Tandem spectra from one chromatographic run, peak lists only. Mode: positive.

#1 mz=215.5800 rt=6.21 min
170.039  100
161.036  95
204.077  34
195.065  32
137.019  23
184.046  20
193.054  20
193.074  20
169.037  18
186.057  15
204.051  14
177.046  12
105.033  11
139.150  11
159.032  11
172.031  11
196.044  11
202.064  11
213.922  11
153.121  11
179.050  11
194.065  11

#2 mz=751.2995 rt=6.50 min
153.127  100
135.115  25
419.142  24
154.128  13
404.102  8
421.144  7
535.165  7
107.086  6
389.086  6
751.289  5
538.101  5
548.241  5
607.813  5
730.681  5
367.809  5
453.840  4
470.983  4
567.261  4
668.935  4
244.116  4
676.642  4

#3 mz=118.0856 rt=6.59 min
118.087  100
78.984  5

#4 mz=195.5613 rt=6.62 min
170.041  100
161.034  79
193.055  44
179.049  26
174.970  26
150.180  22
169.999  15
182.230  14
89.058  13
135.107  13
181.087  13
181.046  12
126.043  12
191.000  12
178.966  10
184.052  10
131.087  9
163.025  9
193.883  8
178.098  8
130.072  6
152.029  5

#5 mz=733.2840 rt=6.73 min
401.122  100
419.137  41
402.127  38
377.131  37
135.115  18
389.088  18
378.133  11
371.079  10
309.070  10
343.078  9
447.213  9
386.096  9
290.091  8
107.083  8
165.051  8
390.089  7
253.068  7
151.073  6
136.116  6
93.068  5
421.138  5
594.988  5

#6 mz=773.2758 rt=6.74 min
773.275  100
411.076  16
441.116  13
621.201  13
154.130  12
230.085  12
621.156  11
442.116  11
614.335  11
396.859  11
397.093  10
629.357  10
393.811  9
497.277  9
555.371  9
750.077  9
458.019  9
680.984  9
522.815  8
332.160  8
411.484  8
564.786  8

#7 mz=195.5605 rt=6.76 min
170.043  100
161.037  67
193.059  53
181.129  21
179.048  16
156.957  16
174.971  16
175.042  14
170.957  14
184.048  13
155.081  12
173.046  12
182.049  12
136.052  11
135.040  9
192.985  9
152.024  9
191.057  9
133.023  8
169.014  8
169.044  8
171.013  8

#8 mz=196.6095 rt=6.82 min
193.056  100
170.041  90
161.036  81
174.974  50
152.030  45
182.050  43
179.047  38
175.975  21
142.050  16
192.986  16
150.104  15
185.104  15
184.113  13
154.024  13
156.092  12
179.990  11
184.049  11
126.028  10
173.045  10
139.027  9
156.964  9
155.071  9

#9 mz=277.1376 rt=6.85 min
277.137  100
156.037  35
234.954  14
131.003  9
275.278  8
273.083  7
149.025  6
141.034  5
266.070  5
146.981  5
254.962  5
229.994  5
167.022  5
137.021  4
181.136  4
173.132  4
253.959  4
109.064  4
232.189  4
251.930  4
96.091  4
147.040  4

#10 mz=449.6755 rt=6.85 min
449.676  100
130.051  70
84.042  29
412.157  22
282.106  19
155.081  18
243.041  18
409.156  14
382.650  14
199.048  12
102.054  10
337.118  10
252.103  10
142.048  9
195.051  9
355.345  9
400.742  9
332.859  8
386.779  8
431.183  8
76.042  8
357.887  7

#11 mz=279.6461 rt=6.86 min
278.140  100
156.040  19
167.017  18
158.031  14
215.017  12
162.985  11
170.962  10
172.953  9
269.160  9
254.944  9
269.946  9
240.264  8
215.934  7
163.006  7
207.017  7
95.084  7
131.006  7
220.939  7
192.972  6
216.934  6
123.116  6
213.922  6

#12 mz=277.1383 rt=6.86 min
277.137  100
156.036  15
131.002  8
149.010  5
147.030  4
95.084  4
167.026  3
196.111  3
234.948  3
252.962  2
79.055  1
109.099  1
177.006  1
123.118  1
184.071  1
195.018  1
198.119  1
203.024  1
84.961  1
158.998  1
181.141  1
191.024  1

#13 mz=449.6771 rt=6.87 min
449.676  100
130.050  48
84.043  17
177.034  14
131.050  9
243.041  8
441.169  8
433.656  7
282.107  6
412.163  6
413.160  6
385.152  5
445.204  5
282.080  5
274.090  5
435.717  4
340.688  4
359.167  4
432.229  4
234.067  4
345.130  4
402.001  4

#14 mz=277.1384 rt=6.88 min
277.138  100
156.036  18
131.001  7
149.011  5
191.020  4
177.002  3
167.023  3
205.116  2
252.964  2
234.953  2
118.028  2
229.995  2
135.115  2
147.029  1
168.101  1
246.093  1
209.035  1
165.037  1
251.041  1
221.037  1
266.075  1
85.028  1

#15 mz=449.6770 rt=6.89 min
449.677  100
84.043  40
130.049  34
433.243  17
441.168  13
252.105  10
355.854  9
401.174  9
445.185  9
146.111  8
239.103  8
174.051  8
76.039  8
272.064  8
242.926  8
172.979  7
211.124  7
349.086  7
335.189  7
261.049  7
360.377  7
120.054  7

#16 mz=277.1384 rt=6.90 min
277.136  100
229.994  25
156.035  20
130.999  16
241.015  9
234.947  8
275.081  8
129.017  7
247.086  7
275.273  7
136.929  6
216.973  6
266.065  6
229.082  6
255.070  6
126.025  6
136.994  6
81.071  5
198.962  5
257.972  5
120.025  5
273.086  5

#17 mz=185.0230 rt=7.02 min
170.044  100
182.053  53
161.036  51
152.027  45
162.008  36
163.964  28
179.050  26
133.979  22
172.958  20
174.983  20
125.983  19
171.042  19
125.058  18
183.084  18
161.971  18
116.044  15
119.958  15
162.039  15
170.965  15
143.921  8

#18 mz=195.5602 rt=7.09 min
170.042  100
193.058  51
161.035  33
152.030  31
182.048  22
174.977  17
157.066  16
135.015  15
135.036  15
102.955  12
149.097  12
152.001  12
184.046  11
133.041  10
182.029  10
173.046  9
192.983  9
115.951  9
155.077  8
176.974  8
172.976  7
128.060  7

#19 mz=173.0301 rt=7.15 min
150.016  100
170.040  25
132.002  17
84.958  14
156.959  11
153.066  11
104.006  9

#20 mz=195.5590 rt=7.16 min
170.040  100
161.036  51
179.044  34
152.031  17
174.971  16
193.058  16
180.049  11
184.041  11
155.085  10
185.977  10
124.035  9
161.205  9
143.021  7
171.040  7
182.051  7
193.015  7
111.098  7
135.018  7
121.993  6
172.045  6
135.044  5
188.981  5

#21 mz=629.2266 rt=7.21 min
629.223  100
569.204  28
570.208  21
541.200  15
468.181  14
597.193  13
441.193  10
542.211  9
601.224  8
481.143  8
571.213  7
440.168  7
581.041  6
494.252  6
439.155  6
471.183  6
496.191  6
571.763  6
614.635  5
525.151  5
514.224  5
368.143  5

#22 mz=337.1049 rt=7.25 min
337.106  100
256.059  7
230.091  6
330.006  5
298.929  5
297.902  4
299.022  4
335.219  4
252.143  4
307.896  4
228.936  4
304.966  4
282.084  4
308.167  4
245.076  3
335.179  3
241.095  3
303.032  3
294.114  3
317.935  3
259.198  3
285.112  3

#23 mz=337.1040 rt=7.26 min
337.103  100
312.923  8
290.898  5
315.950  5
313.210  4
335.128  4
294.918  4
302.929  4
304.897  4
255.154  3
267.051  3
305.854  3
315.886  3
229.086  3
278.874  3
313.998  3
282.979  3
128.058  3
166.064  3
281.080  3
135.117  3
223.068  3

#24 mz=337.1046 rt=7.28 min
337.104  100
229.083  9
298.895  9
289.097  9
313.926  7
318.899  7
290.236  6
309.934  6
288.903  6
280.840  6
317.942  6
243.060  6
284.904  5
315.112  5
286.158  5
323.050  5
328.926  5
209.120  4
326.100  4
249.912  4
304.896  4
270.881  4

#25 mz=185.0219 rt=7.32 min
170.039  100
117.980  15
161.037  15
124.035  11
172.966  10
149.017  10
180.010  9
156.963  9
163.008  9
140.062  8
149.127  8
170.067  8
174.976  8
101.949  7

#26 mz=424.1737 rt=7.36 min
424.174  100
273.065  24
272.055  22
244.060  13
245.061  8
274.075  8
163.146  7
230.096  6
217.055  5
274.054  5
191.941  5
201.047  5
311.127  5
231.056  5
346.856  5
311.887  4
389.117  4
277.009  4
318.958  4
329.878  4
351.118  4
135.080  4

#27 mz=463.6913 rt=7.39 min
463.694  100
130.050  48
84.042  44
335.259  39
459.218  35
252.104  34
460.217  27
273.107  17
455.161  17
309.136  14
177.031  14
259.097  14
282.104  12
336.269  11
414.175  11
426.169  11
280.151  9
419.830  9
443.213  9
455.690  9
243.050  9
430.214  9

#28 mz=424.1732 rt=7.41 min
424.175  100
273.061  36
272.055  17
274.076  13
352.402  11
360.842  10
380.103  9
383.907  9
172.117  9
361.012  9
244.058  8
260.908  8
357.859  8
417.040  8
381.197  8
340.883  8
278.931  7
227.060  7
388.867  7
355.832  7
336.886  6
376.382  6

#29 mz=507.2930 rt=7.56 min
507.290  100
281.077  21
387.112  9
166.089  9
371.953  9
290.809  8
365.873  8
505.305  8
265.085  8
290.105  8
133.084  8
313.266  8
433.807  8
453.863  8
449.294  7
352.075  7
403.013  7
454.336  7
359.788  6
299.899  6
340.119  6
419.213  6

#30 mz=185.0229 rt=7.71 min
170.040  100
161.035  74
179.047  51
143.996  46
102.953  38
157.013  34
84.960  33
133.042  32
93.034  28
181.193  27
118.942  26
162.005  25
174.975  22
133.980  20
183.080  18
181.950  17
119.959  16
161.969  14

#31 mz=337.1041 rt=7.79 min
337.106  100
229.089  24
250.928  14
294.915  11
238.883  10
316.178  10
211.116  10
308.910  10
335.227  10
303.917  9
315.103  9
162.089  8
310.070  8
97.066  8
218.083  8
281.914  8
324.109  8
136.937  8
316.033  7
172.951  7
257.152  7
276.911  7

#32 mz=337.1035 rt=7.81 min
337.105  100
155.083  16
308.904  13
229.085  13
233.140  12
262.900  12
243.885  11
98.981  9
244.895  9
74.930  9
233.961  9
312.910  9
316.081  9
222.070  8
249.088  8
256.262  7
303.087  7
304.960  7
309.158  7
327.988  7
148.114  7
335.218  7

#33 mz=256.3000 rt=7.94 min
256.300  100
205.053  30
252.953  29
229.051  21
217.087  18
227.073  18
187.044  15
220.142  12
129.068  12
144.082  12
153.060  11
189.055  11
186.033  10
184.048  10
241.079  10
161.061  9
202.089  9
228.050  9
202.015  9
231.084  9
213.053  7
231.926  6

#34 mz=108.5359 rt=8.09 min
87.004  100
98.014  97
96.999  47
92.054  43
96.006  43

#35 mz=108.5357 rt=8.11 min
96.008  100
99.002  37
77.999  29
97.006  27
87.004  25

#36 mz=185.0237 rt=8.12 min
170.039  100
161.038  75
179.047  56
182.027  45
152.032  27
161.966  26
157.981  24
151.067  23
133.978  22
174.971  21
178.990  20
181.975  20
158.924  19
163.937  19
171.032  19
161.955  18
117.975  15
160.996  15
179.993  14
162.007  13
125.987  12

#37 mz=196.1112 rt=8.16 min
170.041  100
161.035  51
174.973  42
193.060  36
179.048  35
192.986  29
196.112  25
167.024  16
107.085  15
146.117  15
186.010  14
190.963  14
194.061  14
149.013  12
182.055  12
140.060  10
138.955  10
162.040  10
153.032  9
151.951  8
172.011  8
74.974  8

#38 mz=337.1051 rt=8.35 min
337.106  100
123.009  12
271.066  12
323.896  12
312.927  11
79.054  10
335.316  10
254.883  10
294.989  10
313.056  10
149.037  9
164.150  9
251.124  9
195.052  9
217.054  9
291.271  9
308.887  9
219.100  8
305.065  8
290.894  8
310.908  8
275.978  7

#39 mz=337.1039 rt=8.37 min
337.105  100
329.882  17
314.193  12
111.065  12
335.262  11
246.016  10
185.046  10
310.907  10
129.070  9
312.875  9
332.414  9
81.067  9
237.877  9
310.073  8
290.893  7
306.907  7
308.892  7
314.865  7
302.355  6
328.926  6
296.065  5
306.107  5

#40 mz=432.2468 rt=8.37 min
432.246  100
385.185  17
367.185  15
349.168  14
421.235  12
281.127  9
286.159  9
295.137  9
251.098  9
137.065  9
404.845  9
365.089  9
365.943  8
373.905  8
401.652  8
415.863  8
230.927  8
375.376  7
406.361  7
398.836  7
244.097  7
351.193  7

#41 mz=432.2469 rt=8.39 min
432.245  100
335.187  33
349.166  22
385.192  20
293.131  15
389.870  15
421.416  14
251.091  13
294.864  13
334.876  13
181.053  12
201.076  12
244.109  12
248.083  12
215.088  12
247.084  12
133.108  12
201.009  12
293.076  12
203.109  11
233.047  11
317.313  11

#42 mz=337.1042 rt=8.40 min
337.106  100
308.909  13
323.829  10
335.226  10
308.177  9
258.103  9
190.801  8
327.921  8
242.902  7
232.089  7
261.103  6
281.089  6
304.153  6
305.128  6
312.256  6
246.926  5
318.974  5
112.087  5
292.951  5
294.921  5
335.261  5
154.131  5

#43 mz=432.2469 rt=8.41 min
432.244  100
367.176  71
430.319  41
247.078  35
385.197  24
254.209  19
347.054  18
350.859  18
156.998  17
225.076  16
194.927  15
211.063  15
349.244  15
376.896  15
430.227  15
305.101  14
335.183  14
366.143  14
381.882  14
384.310  14
377.863  14
404.833  13

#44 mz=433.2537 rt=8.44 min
433.257  100
367.188  13
368.875  13
294.135  12
297.098  10
344.947  10
215.083  10
230.085  10
303.175  10
355.922  10
430.357  10
430.321  9
285.043  9
367.893  9
236.844  8
400.343  8
132.970  8
251.092  8
411.126  8
109.029  7
398.867  7
420.651  7

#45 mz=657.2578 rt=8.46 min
597.234  100
657.254  88
598.237  48
569.239  27
467.173  16
599.231  14
570.242  10
454.160  10
600.252  9
571.239  9
471.169  7
441.193  7
497.176  7
496.168  6
481.146  6
629.263  6
654.305  4
599.166  4
509.184  4

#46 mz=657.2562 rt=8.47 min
657.260  100
597.237  86
598.238  34
569.240  15
469.190  14
599.235  14
570.243  10
468.177  10
467.170  9
441.194  8
496.174  8
481.154  6
629.266  6
453.159  6
600.236  6
497.177  5
441.147  5
514.184  4
498.178  4
439.130  4
454.161  4

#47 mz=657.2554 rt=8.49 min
657.259  100
597.232  57
598.236  31
599.243  14
570.224  12
569.237  12
600.235  11
467.174  8
469.187  8
629.267  8
482.156  7
496.171  6
441.150  6
483.156  5
441.189  5
442.195  5
481.151  5
655.294  5
601.255  5
571.248  5
654.282  5
439.145  4

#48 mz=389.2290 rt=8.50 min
389.232  100
349.140  13
366.108  12
330.072  11
367.106  11
292.900  10
284.076  10
306.376  10
354.868  10
276.845  9
282.145  9
303.054  9
308.079  9
369.121  8
356.418  8
334.098  8
371.868  8
358.846  7
368.118  7
369.330  7
287.068  7
332.094  7

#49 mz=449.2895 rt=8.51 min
449.286  100
135.115  32
137.134  26
386.343  22
414.270  18
359.206  18
436.854  17
413.310  17
413.263  16
331.859  16
169.081  15
265.087  15
294.261  15
273.055  15
280.176  15
318.872  15
319.151  15
402.841  15
408.835  15
109.087  14
271.115  14
209.056  14

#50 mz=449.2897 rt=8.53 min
449.287  100
135.112  22
370.878  20
379.209  19
283.124  19
325.153  19
338.883  17
79.053  16
419.982  16
133.101  15
267.117  15
193.987  15
405.852  15
283.873  14
388.899  14
332.112  13
375.096  13
403.283  13
273.258  13
107.079  12
314.845  12
430.322  12

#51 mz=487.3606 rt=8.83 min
487.358  100
292.895  17
391.867  10
229.082  10
95.084  9
380.873  9
419.474  9
443.379  8
279.928  8
336.048  8
388.273  8
408.066  8
463.000  8
368.890  8
443.266  8
458.218  8
194.959  7
280.913  7
485.355  7
410.200  7
250.930  7
382.844  7

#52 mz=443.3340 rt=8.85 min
443.333  100
301.346  10
422.258  8
152.036  8
277.063  8
239.951  8
378.898  7
400.893  7
413.280  7
428.350  7
395.419  7
261.129  6
374.911  6
409.110  6
281.934  6
308.169  6
329.257  6
421.001  6
213.059  6
366.979  6
368.879  6
408.803  6

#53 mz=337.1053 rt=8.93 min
337.105  100
324.820  12
159.001  11
225.045  9
192.886  9
228.089  9
220.935  8
277.168  8
308.906  8
312.896  8
111.122  8
262.897  8
270.979  8
306.098  8
315.110  8
335.254  7
138.135  7
124.085  7
335.193  7
227.040  6
321.219  6
133.059  6

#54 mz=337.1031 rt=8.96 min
337.102  100
335.188  43
335.154  20
264.891  19
317.178  17
308.909  16
239.040  13
307.003  13
192.887  13
318.161  12
335.327  12
266.188  11
292.933  11
318.184  11
243.047  9
333.888  9
331.920  9
107.080  8
183.029  8
303.187  7
304.153  6
197.049  5

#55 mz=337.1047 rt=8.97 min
337.102  100
317.016  11
335.145  10
294.006  9
318.919  9
335.190  8
279.085  8
295.838  7
281.081  7
138.903  7
294.157  7
248.244  6
291.049  6
210.065  6
227.049  6
260.931  6
166.993  5
203.034  5
241.133  5
306.020  5
280.917  5
325.173  5

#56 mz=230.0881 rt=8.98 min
175.039  100
230.086  63
187.038  32
159.043  27
214.060  23
186.069  18
103.074  14
211.076  10
157.059  10
187.074  10
147.046  9
155.057  9
189.049  9
159.142  8
177.058  7
184.076  6
228.055  6
83.079  6
171.042  6
184.934  6
168.040  6
144.054  5

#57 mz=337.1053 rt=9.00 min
337.108  100
335.178  11
229.086  11
310.850  9
335.115  9
281.175  9
200.019  8
89.061  8
297.923  8
307.211  7
309.055  7
167.016  6
258.896  6
284.214  6
294.904  6
81.070  6
202.897  6
230.926  6
214.011  6
311.160  6
330.922  6
229.221  6

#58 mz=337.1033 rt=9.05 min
337.103  100
292.135  15
298.994  15
167.002  11
327.879  10
335.211  10
143.035  9
205.984  9
288.925  9
269.084  8
292.195  8
225.219  7
177.036  7
218.930  7
246.920  7
309.261  7
276.075  6
313.942  5
214.068  5
280.257  5
267.858  5
282.319  5

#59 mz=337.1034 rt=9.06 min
337.105  100
324.127  11
335.181  8
327.389  8
274.882  7
331.933  7
168.910  7
306.905  7
199.055  6
195.018  6
203.108  6
273.006  6
263.020  5
317.219  5
305.081  5
319.233  5
278.930  5
334.849  5
334.684  4
273.036  4
334.153  4

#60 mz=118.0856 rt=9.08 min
118.084  100
108.037  8
78.982  5
115.962  5
76.926  4

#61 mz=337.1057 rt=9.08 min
337.108  100
308.905  17
294.891  15
305.220  12
299.085  11
114.903  11
184.920  11
308.197  11
303.894  11
313.004  11
306.094  10
173.138  10
335.249  10
110.019  9
324.165  9
216.883  8
248.831  8
293.224  8
330.932  8
333.044  8
267.965  7
290.899  7

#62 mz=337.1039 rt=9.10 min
337.106  100
292.088  15
279.907  9
307.899  9
230.928  9
210.913  8
97.992  7
163.003  7
130.997  7
211.881  7
290.903  7
310.388  7
229.031  7
185.050  6
107.068  6
205.933  6
219.019  6
228.937  6
255.849  6
135.114  5
123.047  5
308.912  5

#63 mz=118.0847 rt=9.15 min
118.086  100
100.999  5

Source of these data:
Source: Citrus sinensis
Mass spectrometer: maXis 4G
Preparation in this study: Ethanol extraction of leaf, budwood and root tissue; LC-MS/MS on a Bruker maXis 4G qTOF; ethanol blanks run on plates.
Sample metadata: strain: Ruby Red scion; disease rating: 2; health: Survivor; material: Leaf; genotype: rootstock 897 (Cleo x Flying Dragon Trifoliate); setting: orchard grove; extract: ethanol
Data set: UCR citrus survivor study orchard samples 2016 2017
